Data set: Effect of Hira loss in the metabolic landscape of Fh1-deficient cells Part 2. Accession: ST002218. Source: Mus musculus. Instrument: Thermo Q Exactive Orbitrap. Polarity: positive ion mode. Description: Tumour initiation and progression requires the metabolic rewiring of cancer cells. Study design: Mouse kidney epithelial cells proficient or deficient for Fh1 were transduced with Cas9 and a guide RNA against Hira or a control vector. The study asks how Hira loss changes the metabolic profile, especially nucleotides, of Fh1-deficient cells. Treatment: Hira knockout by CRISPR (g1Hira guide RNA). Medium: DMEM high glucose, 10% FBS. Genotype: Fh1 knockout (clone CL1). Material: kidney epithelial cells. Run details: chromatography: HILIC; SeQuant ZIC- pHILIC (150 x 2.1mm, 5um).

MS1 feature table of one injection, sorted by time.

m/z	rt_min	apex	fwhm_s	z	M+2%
881.494	14.26	1.3e5	28	-	-
835.360	14.28	1.9e5	13	-	-
863.788	14.28	1.7e5	8	-	-
857.569	14.28	1.6e5	16	-	-
322.992	14.30	2.6e5	37	-	-
779.335	14.30	2.5e5	9	-	-
835.153	14.30	2.0e5	16	-	-
659.903	14.30	1.5e5	13	-	-
133.097	14.32	9.9e5	16	-	-
132.077	14.32	9.9e5	9	-	-
258.110	14.32	8.0e5	6	-	-
116.071	14.32	7.7e5	18	-	-
115.087	14.32	1.6e5	18	-	-
186.124	14.34	3.2e5	20	-	-
881.776	14.34	1.8e5	15	-	-
250.038	14.37	6.4e5	11	-	-
255.097	14.39	1.2e6	16	1	-
755.710	14.39	1.8e5	10	-	-
405.009	14.41	1.1e6	10	1	-
603.023	14.41	9.2e5	10	1	-
581.041	14.41	5.2e5	9	-	-
422.036	14.41	4.8e5	10	-	-
625.005	14.41	2.2e5	10	-	-
212.112	14.41	1.8e5	16	-	-
830.777	14.41	1.4e5	10	-	-
367.080	14.43	2.1e5	8	-	-
144.102	14.45	9.9e5	11	1	-
212.077	14.45	2.1e5	23	-	-
189.135	14.45	1.7e5	13	-	-
188.139	14.47	1.3e6	11	1	-
793.446	14.47	2.5e5	13	-	-
881.718	14.47	1.8e5	11	-	-
755.756	14.47	1.3e5	11	-	-
372.216	14.49	2.1e5	14	-	-
341.003	14.51	3.1e5	38	-	-
212.131	14.51	1.3e5	14	-	-
330.073	14.53	1.6e5	66	-	-
258.110	14.55	1.2e6	8	-	-
114.066	14.55	7.3e5	322	-	-
104.107	14.55	6.1e5	6	-	-
440.097	14.55	3.1e5	11	-	-
148.060	14.55	2.7e5	14	-	-
171.076	14.55	2.5e5	8	-	-
98.984	14.58	6.8e5	6	-	-
545.981	14.60	2.9e5	32	-	-
779.882	14.60	1.4e5	8	-	-
216.632	14.68	8.9e5	14	2	-
553.058	14.68	3.4e5	10	-	-
432.257	14.68	2.4e5	14	-	-
519.179	14.68	2.3e5	29	-	-
666.168	14.68	1.4e5	8	-	-
477.063	14.70	6.3e5	10	1	-
342.202	14.70	1.8e5	87	-	-
499.044	14.70	1.4e5	10	-	-
779.519	14.72	2.5e5	13	-	-
575.040	14.72	2.2e5	11	-	-
132.077	14.75	4.1e5	8	-	-
258.110	14.75	3.3e5	8	-	-
212.060	14.75	1.5e5	11	-	-
767.258	14.77	1.8e5	9	-	-
835.308	14.79	1.8e5	13	-	-
98.984	14.81	6.8e5	19	-	-
116.107	14.83	1.3e5	57	-	-
132.077	14.87	3.1e5	5	-	-
164.930	14.89	1.4e5	26	-	-
262.907	14.91	2.5e5	24	-	-
834.691	14.91	1.5e5	10	-	-
98.984	14.98	6.6e5	6	-	-
830.696	14.98	1.4e5	8	-	-
142.948	15.00	5.0e5	56	-	-
325.161	15.02	1.8e5	13	-	-
763.400	15.06	1.6e5	8	-	-
315.158	15.08	7.8e5	61	-	-
382.200	15.08	2.1e5	40	-	-
779.790	15.08	1.9e5	9	-	-
270.148	15.11	2.8e5	41	-	-
212.112	15.11	2.2e5	8	-	-
98.984	15.13	7.5e5	10	-	-
617.821	15.13	1.4e5	34	-	-
147.105	15.15	3.0e5	14	-	-
212.078	15.15	2.9e5	10	-	-
146.081	15.15	2.0e5	324	-	-
188.139	15.17	3.1e5	11	-	-
831.444	15.17	2.3e5	13	-	-
763.633	15.17	2.0e5	12	-	-
147.168	15.17	1.9e5	17	-	-
779.516	15.17	1.8e5	22	-	-
831.529	15.17	1.5e5	8	-	-
168.069	15.17	1.4e5	74	-	-
670.102	15.17	1.4e5	18	-	-
831.279	15.19	3.5e5	10	-	-
618.073	15.19	2.5e5	19	-	-
212.058	15.19	1.8e5	10	-	-
147.103	15.19	1.7e5	14	-	-
487.109	15.19	1.7e5	18	-	-
147.092	15.19	1.5e5	6	-	-
254.994	15.19	1.5e5	315	-	-
230.635	15.19	1.4e5	10	-	-
84.081	15.21	1.0e6	13	-	-
293.218	15.21	7.6e5	10	-	-
